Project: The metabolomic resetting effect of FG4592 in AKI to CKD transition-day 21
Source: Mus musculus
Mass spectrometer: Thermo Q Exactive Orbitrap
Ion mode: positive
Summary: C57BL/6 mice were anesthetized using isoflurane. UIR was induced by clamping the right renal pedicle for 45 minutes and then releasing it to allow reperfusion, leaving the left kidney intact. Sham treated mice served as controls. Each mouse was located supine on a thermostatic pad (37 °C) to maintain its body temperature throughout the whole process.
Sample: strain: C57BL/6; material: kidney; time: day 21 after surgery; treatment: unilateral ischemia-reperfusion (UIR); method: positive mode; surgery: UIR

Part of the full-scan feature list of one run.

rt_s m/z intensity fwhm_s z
544 157.0 2.6e5 8 -
544 99.1 1.9e5 26 -
544 168.1 1.6e5 15 -
546 114.1 9.2e5 12 -
546 200.0 8.9e5 6 -
546 220.1 3.0e5 6 -
546 755.0 2.3e5 26 -
546 127.1 2.0e5 14 -
546 830.3 1.9e5 20 -
546 692.3 1.7e5 12 -
546 99.5 1.7e5 11 -
547 205.1 2.3e6 27 -
547 144.1 8.6e5 8 -
547 238.1 6.5e5 6 -
547 111.1 4.4e5 9 -
547 746.5 1.8e5 32 -
551 123.1 1.0e6 6 -
551 84.1 4.3e5 27 -
551 191.1 2.1e5 9 -
551 689.1 2.1e5 26 -
551 137.1 1.8e5 28 -
552 110.5 3.6e5 34 -
552 90.5 3.6e5 29 -
552 140.0 2.4e5 49 -
552 922.5 2.3e5 11 -
552 219.2 2.1e5 8 -
552 154.0 1.9e5 15 -
554 200.1 2.8e6 6 1
554 222.1 2.9e5 8 -
554 142.1 2.3e5 301 -
555 755.0 2.2e5 11 -
557 171.1 2.2e6 12 -
557 102.0 1.0e6 182 1
557 169.1 2.7e5 12 -
557 211.1 1.7e5 12 -
557 100.1 1.6e5 11 -
558 128.1 8.6e5 41 1
558 237.1 2.5e5 15 -
560 137.0 2.5e6 36 1
560 104.1 2.4e6 4 1
560 205.1 2.2e6 12 -
560 113.0 1.6e6 37 -
560 94.0 7.1e5 15 1
560 178.0 6.0e5 6 1
560 126.1 5.8e5 8 -
560 167.0 4.9e5 27 -
560 144.1 4.9e5 105 -
560 148.1 3.0e5 6 -
560 182.1 2.0e5 103 -
560 117.1 1.8e5 6 -
560 168.1 1.7e5 26 -
560 153.1 1.7e5 15 -
561 224.1 7.0e5 27 1
561 122.5 5.0e5 263 -
561 111.1 4.8e5 12 -
561 112.0 4.2e5 23 -
561 119.1 2.5e5 93 -
561 152.1 2.3e5 47 -
561 135.1 1.8e5 9 -
561 299.2 1.7e5 12 -
563 136.1 8.4e5 23 -
563 194.1 7.1e5 18 1
563 199.2 5.3e5 6 -
563 237.2 3.1e5 29 -
564 171.1 2.4e6 19 1
564 109.1 8.7e5 6 -
564 107.1 4.8e5 11 -
564 140.1 4.1e5 38 -
564 127.1 3.4e5 9 -
564 208.1 3.2e5 6 -
564 100.1 2.7e5 84 -
564 219.2 2.4e5 9 -
566 205.1 2.2e6 8 -
566 151.1 5.2e5 12 -
566 218.1 3.6e5 5 -
566 170.1 2.3e5 11 -
566 117.1 2.2e5 16 -
566 169.1 2.1e5 23 -
566 188.1 2.0e5 8 -
566 122.1 1.8e5 55 -
567 226.2 3.1e5 8 -
567 149.1 1.7e5 29 -
569 136.1 9.6e5 8 -
569 224.1 7.2e5 11 -
569 165.1 6.9e5 6 -
569 130.1 5.9e5 38 -
569 170.1 3.0e5 12 -
569 245.1 2.8e5 9 -
570 239.1 2.4e6 6 -
570 217.1 1.6e6 6 -
570 136.1 8.1e5 15 -
570 194.1 8.0e5 21 1
570 158.1 4.8e5 156 -
570 238.1 4.4e5 5 -
570 129.1 4.0e5 34 -
570 173.1 3.5e5 6 -
570 128.1 3.4e5 18 -
570 187.1 3.2e5 11 -
570 125.1 2.1e5 23 -
572 199.2 5.3e5 46 -
572 111.1 4.3e5 37 -
574 255.2 4.9e5 6 -
574 107.1 4.8e5 21 -
575 186.1 3.5e5 8 -
575 138.1 3.3e5 6 -
575 247.1 1.9e5 6 -
577 123.1 1.3e6 34 -
577 151.1 5.2e5 29 -
577 141.1 3.3e5 26 -
577 220.1 2.6e5 14 -
577 135.0 2.3e5 7 -
577 185.1 2.3e5 95 -
577 169.1 2.2e5 15 -
577 137.1 2.0e5 41 -
577 152.1 1.7e5 22 -
577 211.1 1.6e5 21 -
578 243.1 2.4e6 4 1
578 116.1 1.8e6 89 -
578 101.1 5.5e5 15 -
578 240.2 3.5e5 12 -
578 200.2 2.6e5 6 -
578 110.1 2.5e5 109 -
578 155.1 2.0e5 49 -
578 168.1 1.7e5 14 -
580 206.1 2.8e6 4 1
580 104.1 1.3e6 34 -
580 123.1 1.0e6 12 -
580 207.1 3.1e5 9 -
580 103.1 1.7e5 14 -
581 174.2 1.7e6 6 1
581 144.1 3.0e5 7 -
581 963.4 1.8e5 15 -
581 153.1 1.7e5 38 -
583 132.1 2.8e6 17 1
583 101.1 1.9e6 18 -
583 136.1 8.1e5 9 -
583 206.1 5.1e5 9 1
583 129.1 4.3e5 11 -
583 197.1 3.4e5 15 -
583 187.1 3.3e5 15 -
584 116.1 1.8e6 17 1
584 301.1 9.8e5 40 -
584 100.1 2.7e5 69 -
584 167.1 1.8e5 9 -
586 171.1 2.0e6 11 -
586 113.0 1.5e6 30 -
586 139.0 3.7e5 35 -
586 110.5 3.1e5 9 -
586 970.5 2.2e5 9 -
586 918.2 1.7e5 15 1
587 141.1 3.6e5 19 -
587 219.2 2.7e5 15 -
587 965.9 1.7e5 12 1
589 232.2 4.3e5 6 -
589 163.1 3.8e5 8 -
589 112.0 3.4e5 6 -
589 262.2 3.2e5 5 -
589 185.1 3.1e5 6 -
589 200.1 2.8e5 8 -
589 185.1 2.1e5 9 -
589 214.0 1.8e5 204 -
589 179.1 1.8e5 17 -
589 874.1 1.6e5 12 -
590 114.1 1.4e6 52 -
590 284.2 1.0e6 5 -
590 179.1 6.2e5 5 -
590 238.1 4.8e5 5 -
590 90.5 2.8e5 96 -
590 917.9 2.4e5 11 1
590 117.1 2.3e5 29 -
590 918.6 2.3e5 6 -
590 154.1 2.1e5 24 -
590 169.1 2.0e5 12 -
592 236.2 2.4e6 5 -
592 107.1 5.2e5 49 -
592 101.1 4.6e5 9 -
592 153.1 1.6e5 21 -
593 101.1 1.7e6 12 -
593 146.1 5.2e5 12 -
593 172.1 2.2e5 15 -
593 875.0 1.9e5 15 -
593 922.3 1.6e5 37 1
595 137.0 2.4e6 20 -
595 136.1 8.2e5 16 -
595 154.0 5.8e5 8 -
595 187.1 3.0e5 8 -
595 156.1 2.1e5 6 -
595 125.1 2.0e5 23 -
595 967.2 1.7e5 11 -
596 128.1 7.9e5 12 -
596 132.1 4.1e5 17 -
596 151.1 3.9e5 6 -
596 131.1 3.1e5 11 -
596 128.1 3.1e5 9 -
596 152.1 2.1e5 9 -
598 132.1 2.8e6 9 -
598 104.1 9.5e5 73 -
598 110.5 3.4e5 12 -
598 137.1 1.7e5 8 -
599 113.0 1.2e6 6 -
